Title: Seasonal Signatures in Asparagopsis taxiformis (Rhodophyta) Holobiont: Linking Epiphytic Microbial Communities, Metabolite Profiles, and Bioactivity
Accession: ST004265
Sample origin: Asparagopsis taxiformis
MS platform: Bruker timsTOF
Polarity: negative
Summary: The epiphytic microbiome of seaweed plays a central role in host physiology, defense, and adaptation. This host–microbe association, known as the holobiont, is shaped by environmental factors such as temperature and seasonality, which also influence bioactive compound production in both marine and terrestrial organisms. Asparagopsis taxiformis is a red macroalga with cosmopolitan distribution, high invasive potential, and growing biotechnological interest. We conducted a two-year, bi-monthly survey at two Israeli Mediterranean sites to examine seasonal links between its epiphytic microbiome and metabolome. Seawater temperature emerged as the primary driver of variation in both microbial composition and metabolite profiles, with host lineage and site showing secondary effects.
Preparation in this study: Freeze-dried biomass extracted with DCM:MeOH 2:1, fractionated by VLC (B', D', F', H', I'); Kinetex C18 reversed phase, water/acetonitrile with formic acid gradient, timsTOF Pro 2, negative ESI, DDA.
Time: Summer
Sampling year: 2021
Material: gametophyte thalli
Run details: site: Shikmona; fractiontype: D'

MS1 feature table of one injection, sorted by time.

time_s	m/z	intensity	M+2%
556	318.8850	1.1e3	-
558	423.1533	4.2e3	-
558	439.2844	2.5e3	-
558	603.1873	2.4e3	-
558	491.2288	2.1e3	-
558	527.2070	2.0e3	-
558	549.2005	2.0e3	-
558	605.1853	1.9e3	-
558	376.8555	1.7e3	-
558	370.3045	1.6e3	-
558	461.0675	1.5e3	-
560	307.2642	2.6e3	-
560	463.0656	2.5e3	-
560	316.8890	2.1e3	-
560	523.2158	1.5e3	-
560	465.4307	1.4e3	-
560	491.1888	1.1e3	-
562	731.6273	1.2e3	-
563	457.2946	4.1e3	-
563	473.3268	3.9e3	-
563	503.3372	3.6e3	-
563	299.0263	3.0e3	-
563	654.2993	1.7e3	-
563	810.8509	1.5e3	-
563	778.9263	1.3e3	-
563	326.2699	1.2e3	-
565	573.1429	6.8e3	-
565	563.1223	6.2e3	-
565	515.1198	5.8e3	-
565	577.1386	5.2e3	-
565	411.2566	3.7e3	-
565	792.8233	2.9e3	-
565	794.8201	2.4e3	-
565	449.2331	1.4e3	-
565	473.2204	1.2e3	-
567	447.2351	5.6e3	-
567	743.6391	4.9e3	-
567	838.8143	2.6e3	-
567	357.2461	2.4e3	-
567	898.8284	1.8e3	-
567	555.3900	1.6e3	-
567	236.1051	1.4e3	-
569	652.2853	5.8e3	-
569	410.2656	3.2e3	-
569	612.2705	3.2e3	-
569	447.3472	2.7e3	-
569	638.2707	2.6e3	-
569	762.9015	2.1e3	-
569	856.8411	2.0e3	-
569	471.2733	1.5e3	-
571	323.2591	3.1e3	-
571	239.0603	2.8e3	-
571	858.8408	2.2e3	-
571	840.8141	2.2e3	-
571	441.3004	1.7e3	-
571	904.8419	1.6e3	-
571	127.0012	1.5e3	-
571	396.3920	1.4e3	-
571	489.2610	1.3e3	-
573	328.2856	6.1e3	-
573	734.3086	3.1e3	-
573	884.8147	2.0e3	-
573	836.8162	1.8e3	-
573	298.2835	1.7e3	-
573	648.2491	1.6e3	-
573	886.8147	1.4e3	-
573	352.2053	1.4e3	-
575	517.3891	5.4e3	-
575	186.9260	1.9e3	-
575	495.3161	1.5e3	-
577	820.3134	2.1e3	-
579	477.3584	6.4e3	-
579	166.9173	1.2e3	-
580	395.3889	4.4e3	-
580	315.2096	2.6e3	-
580	653.4278	2.1e3	-
582	625.5584	3.8e3	-
584	456.2695	3.1e3	-
584	624.9343	2.7e3	-
584	620.2959	2.6e3	-
584	780.8258	2.4e3	-
584	662.9094	2.4e3	-
586	345.0155	6.0e3	-
586	626.9322	3.8e3	-
586	634.2766	2.6e3	-
586	782.8266	2.2e3	-
586	563.2473	2.1e3	-
586	226.8346	1.8e3	-
586	600.2900	1.8e3	-
586	814.5134	1.2e3	-
588	415.3213	6.8e3	-
588	536.2938	6.8e3	-
588	560.2774	3.3e3	-
588	648.2479	3.0e3	-
588	540.2709	2.2e3	-
588	230.8306	1.9e3	-
588	580.2832	1.4e3	-
590	527.3947	7.0e3	-
590	448.2426	4.0e3	-
590	468.2495	3.8e3	-
